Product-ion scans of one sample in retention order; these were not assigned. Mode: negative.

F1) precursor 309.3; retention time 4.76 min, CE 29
209.2,12
291.2,100
292.2,14

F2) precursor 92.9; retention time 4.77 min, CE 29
60.9,1
92.8,100

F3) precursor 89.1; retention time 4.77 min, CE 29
87.9,10
88.7,100

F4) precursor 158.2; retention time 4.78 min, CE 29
112.9,1
114.9,4
128.9,1
158.0,100

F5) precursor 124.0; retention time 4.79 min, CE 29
59.9,7
61.1,11
61.8,100
79.0,28
79.6,64
90.8,25
91.8,6
92.8,7
94.8,4
103.8,9
104.9,39
106.0,3
123.7,81

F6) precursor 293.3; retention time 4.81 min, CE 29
193.1,32
194.1,4
221.2,36
236.1,100
237.2,7
249.2,24
250.2,4

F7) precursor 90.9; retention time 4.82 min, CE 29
89.8,13
90.8,100

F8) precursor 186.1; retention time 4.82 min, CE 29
90.8,9
91.8,17
92.9,14
111.0,15
115.8,8
116.9,7
122.9,13
123.9,32
124.9,25
134.9,8
141.1,18
142.0,6
145.8,8
146.9,36
147.9,45
148.9,9
154.0,8
154.9,11
165.8,37
166.9,100
168.0,56
186.2,6

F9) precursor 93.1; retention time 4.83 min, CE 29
61.9,1
72.9,1
92.7,100

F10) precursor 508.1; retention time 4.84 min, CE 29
346.0,13
390.0,100
391.0,8

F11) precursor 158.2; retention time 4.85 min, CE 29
111.9,2
113.0,1
114.9,2
139.0,1
158.1,100

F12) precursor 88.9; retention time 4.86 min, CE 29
87.8,9
88.8,100

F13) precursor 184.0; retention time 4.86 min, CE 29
88.9,94
91.7,21
92.8,14
119.9,17
120.8,42
121.8,12
122.8,18
123.8,21
132.9,28
134.0,13
138.9,42
139.8,24
140.9,19
145.0,12
145.9,42
147.0,28
152.9,27
154.0,11
154.9,31
164.9,87
165.9,100
170.9,11

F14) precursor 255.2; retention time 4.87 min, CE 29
101.0,4
134.9,2
152.9,2
160.1,3
160.9,2
169.7,4
182.0,3
183.2,3
185.9,3
193.2,8
195.1,8
196.1,5
196.8,2
198.3,3
211.0,44
223.0,8
227.9,4
236.1,4
237.1,52
238.1,13
240.3,2
255.2,100

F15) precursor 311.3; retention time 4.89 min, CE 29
171.0,3
172.1,3
211.2,10
292.3,13
293.2,100
294.1,3

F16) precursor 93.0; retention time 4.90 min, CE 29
91.9,4
92.8,100

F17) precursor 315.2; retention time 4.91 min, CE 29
146.1,4
160.0,4
171.1,4
171.9,6
183.0,4
198.8,4
231.2,5
243.2,5
252.5,8
268.2,4
269.2,9
270.4,17
271.2,14
273.0,7
279.3,7
283.3,4
294.2,38
296.3,100
297.3,29
298.4,8
307.7,5
315.2,6

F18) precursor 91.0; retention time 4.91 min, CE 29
89.1,1
90.7,100

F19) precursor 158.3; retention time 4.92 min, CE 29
112.0,1
114.9,8
128.9,1
138.9,1
139.9,1
140.9,1
158.0,100

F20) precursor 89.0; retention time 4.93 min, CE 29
88.0,10
88.8,100

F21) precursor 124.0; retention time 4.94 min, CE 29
61.8,100
79.6,71
90.9,20
91.7,9
92.8,6
103.9,11
104.8,28
105.9,7
123.8,92

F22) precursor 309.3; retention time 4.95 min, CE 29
155.1,3
171.1,5
183.0,3
193.0,4
199.1,3
200.1,4
211.1,4
247.2,63
248.3,11
265.1,16
266.2,2
273.3,5
280.1,8
281.1,18
282.1,2
291.2,100
292.2,17

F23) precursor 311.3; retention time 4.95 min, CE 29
155.0,2
171.0,18
171.9,2
183.1,4
185.0,2
201.1,9
223.1,5
248.3,11
266.2,4
275.2,9
292.3,23
293.3,100
294.2,16

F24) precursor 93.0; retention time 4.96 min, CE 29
60.9,1
71.9,1
92.7,100

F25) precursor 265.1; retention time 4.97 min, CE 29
96.8,3
142.9,27
149.1,2
203.1,4
220.3,2
247.1,100
248.2,4

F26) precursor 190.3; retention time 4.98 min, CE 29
189.4,14
190.1,100

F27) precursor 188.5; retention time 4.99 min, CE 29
97.0,1
113.0,1
125.1,1
129.1,1
132.9,1
140.0,1
141.1,1
143.1,1
144.0,1
146.0,1
154.9,1
156.1,1
157.0,1
162.8,1
169.1,2
170.1,1
188.4,100

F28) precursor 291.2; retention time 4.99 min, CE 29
165.0,34
166.1,4
247.1,31
248.2,6
273.2,100
274.2,18

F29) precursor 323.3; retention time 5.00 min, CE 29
305.3,100
306.4,8

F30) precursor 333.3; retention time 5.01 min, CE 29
191.0,6
193.0,8
199.1,6
201.2,26
202.1,7
219.1,25
246.1,11
247.1,6
253.2,7
269.3,15
270.2,7
271.2,65
272.3,18
274.2,8
287.3,38
288.3,15
289.3,24
290.2,25
301.2,13
314.3,100
315.3,94
316.3,24

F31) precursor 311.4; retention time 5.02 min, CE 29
155.0,6
155.9,3
171.0,91
172.0,10
183.0,5
185.0,8
194.2,3
197.1,3
201.0,49
202.1,5
213.0,24
214.0,4
231.1,3
266.3,9
267.3,2
269.2,29
270.3,3
275.1,38
276.3,8
292.3,38
293.2,100
294.3,17

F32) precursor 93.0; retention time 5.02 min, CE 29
62.0,1
74.9,1
92.8,100

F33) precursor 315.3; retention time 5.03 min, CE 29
157.0,7
161.0,56
168.9,5
184.0,7
184.9,6
198.0,8
199.0,5
201.1,5
231.2,13
253.1,9
257.2,7
269.2,44
270.2,20
271.2,97
272.0,23
279.3,6
287.2,48
294.4,5
296.2,76
297.2,100
298.2,22
315.2,6

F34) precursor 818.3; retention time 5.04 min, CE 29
537.4,14
538.5,18
539.5,4
559.3,21
560.3,36
561.4,18
562.4,2
670.7,8
671.6,37
697.6,100
698.6,25
741.5,13
755.5,4
756.6,97
773.5,5
785.5,5
786.5,2
799.9,2
816.7,3

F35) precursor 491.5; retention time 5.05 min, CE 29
152.9,5
171.1,7
207.1,4
223.1,8
233.1,18
235.1,21
251.1,94
252.2,10
259.1,11
277.1,100
278.3,17
295.3,8
311.3,3
408.1,4
429.5,3
446.4,3
447.4,12
448.4,4
454.7,3
455.4,12
473.4,64
474.4,14

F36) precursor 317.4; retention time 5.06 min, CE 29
299.2,100
300.2,21

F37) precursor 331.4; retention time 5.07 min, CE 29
285.1,3
287.2,3
313.3,100
314.2,22
331.3,28

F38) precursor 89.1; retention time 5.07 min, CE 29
87.8,7
88.7,100

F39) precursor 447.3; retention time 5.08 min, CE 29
148.8,10
153.0,1
158.9,5
178.9,3
241.0,2
267.1,2
268.0,1
325.0,1
347.2,10
348.2,3
367.1,1
388.3,1
403.3,1
404.3,1
417.2,26
418.2,6
431.2,1
432.3,6
433.4,1
447.2,100

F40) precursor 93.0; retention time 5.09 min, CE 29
72.1,1
92.8,100

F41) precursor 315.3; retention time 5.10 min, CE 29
157.0,5
186.2,4
201.3,3
202.0,4
217.2,3
251.2,4
252.2,5
253.4,3
267.3,3
268.1,3
269.2,18
270.2,18
271.1,8
272.1,4
278.3,5
279.2,3
287.2,3
295.3,5
296.3,69
297.2,100
298.3,28
313.3,6

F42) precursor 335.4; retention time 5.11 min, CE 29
162.9,4
197.9,3
255.1,5
267.2,2
273.2,2
277.1,5
290.1,5
291.2,4
299.3,65
300.4,11
306.2,6
315.3,4
316.2,18
317.3,100
318.2,25

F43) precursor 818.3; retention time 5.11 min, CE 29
537.3,9
538.3,26
539.4,7
540.5,3
559.4,21
560.4,45
561.4,17
562.4,2
670.7,10
671.5,38
681.6,2
697.5,100
698.6,18
741.6,12
742.6,2
756.6,92
816.6,4

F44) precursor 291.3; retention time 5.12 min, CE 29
125.0,6
127.0,4
141.0,2
147.0,3
171.0,11
185.1,100
186.1,7
193.0,5
197.0,12
199.1,3
209.1,7
213.2,2
223.0,3
245.3,2
247.1,23
248.1,4
271.3,2
273.1,51
274.1,9
275.1,4
289.2,6

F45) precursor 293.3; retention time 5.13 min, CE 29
171.0,26
185.1,7
186.1,2
275.2,100
276.3,3

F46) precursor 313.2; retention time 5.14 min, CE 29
141.0,3
148.8,4
155.0,6
156.9,8
171.0,25
173.0,11
185.0,4
187.0,3
200.9,18
235.1,7
249.3,4
251.3,17
252.2,4
267.3,10
269.2,98
270.1,18
277.3,22
278.3,5
293.3,8
294.4,9
295.3,100
296.2,17

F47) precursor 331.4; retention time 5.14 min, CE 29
313.2,100
314.3,24
331.3,25

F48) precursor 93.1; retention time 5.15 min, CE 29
59.9,1
72.0,1
73.0,1
73.9,1
92.7,100

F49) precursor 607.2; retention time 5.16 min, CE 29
435.1,4
453.2,2
463.2,4
477.1,3
505.1,6
519.0,13
523.2,100
537.2,71
547.1,17
551.2,3
565.2,33

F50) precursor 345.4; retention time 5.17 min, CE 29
313.3,100
314.3,23
327.4,3
331.2,29
332.3,8

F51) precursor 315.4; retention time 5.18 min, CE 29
140.9,2
155.0,2
170.9,7
259.2,2
269.3,3
271.1,5
279.3,7
295.3,7
296.4,8
297.3,100
298.3,19
311.2,4
313.3,4

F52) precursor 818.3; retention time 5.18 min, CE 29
537.4,18
538.4,28
539.4,8
559.3,32
560.4,54
561.4,19
562.3,4
671.0,21
671.7,34
681.6,3
697.6,94
698.6,19
740.5,4
741.6,14
742.7,3
756.6,100
816.7,4

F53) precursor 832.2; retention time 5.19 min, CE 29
670.6,28
671.5,36
697.5,87
698.7,12
699.7,9
709.7,4
710.7,3
711.7,3
741.6,13
742.6,6
755.3,5
756.0,6
756.6,100
768.7,3
770.3,12
771.2,3
772.3,2
795.7,3

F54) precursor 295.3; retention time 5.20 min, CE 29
170.9,65
172.0,4
179.0,5
185.1,3
186.1,4
195.0,8
251.1,4
277.1,100
278.2,12

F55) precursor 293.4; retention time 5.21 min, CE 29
124.9,7
141.1,3
149.1,7
167.1,3
177.1,2
185.1,100
186.1,9
197.0,34
198.0,4
209.1,7
221.1,7
223.1,3
236.1,12
237.1,3
249.2,12
250.3,2
257.0,3
275.1,21
276.2,4

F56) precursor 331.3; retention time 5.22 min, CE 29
299.3,13
300.3,3
313.4,100
314.3,19
331.3,25

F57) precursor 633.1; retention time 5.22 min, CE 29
467.1,6
489.2,4
531.0,4
549.1,100
551.1,55
572.5,2
573.1,5
591.0,12

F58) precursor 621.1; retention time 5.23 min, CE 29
453.2,2
477.1,3
519.3,4
533.2,3
537.0,100
551.0,14
561.2,6
579.1,15

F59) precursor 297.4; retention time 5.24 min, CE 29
140.9,3
169.0,41
170.0,4
183.0,4
185.0,2
199.2,2
251.3,3
252.2,6
253.1,3
279.2,100
280.3,19
295.2,3

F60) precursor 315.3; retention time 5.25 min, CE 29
297.0,100
298.2,21

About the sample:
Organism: Nicotiana tabacum
Sample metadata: strain: White Burley; material: leaf; method: LC-MS negative ion mode, Thermo LTQ
Dataset: M-CMV infected Nicotiana tabacum
Repository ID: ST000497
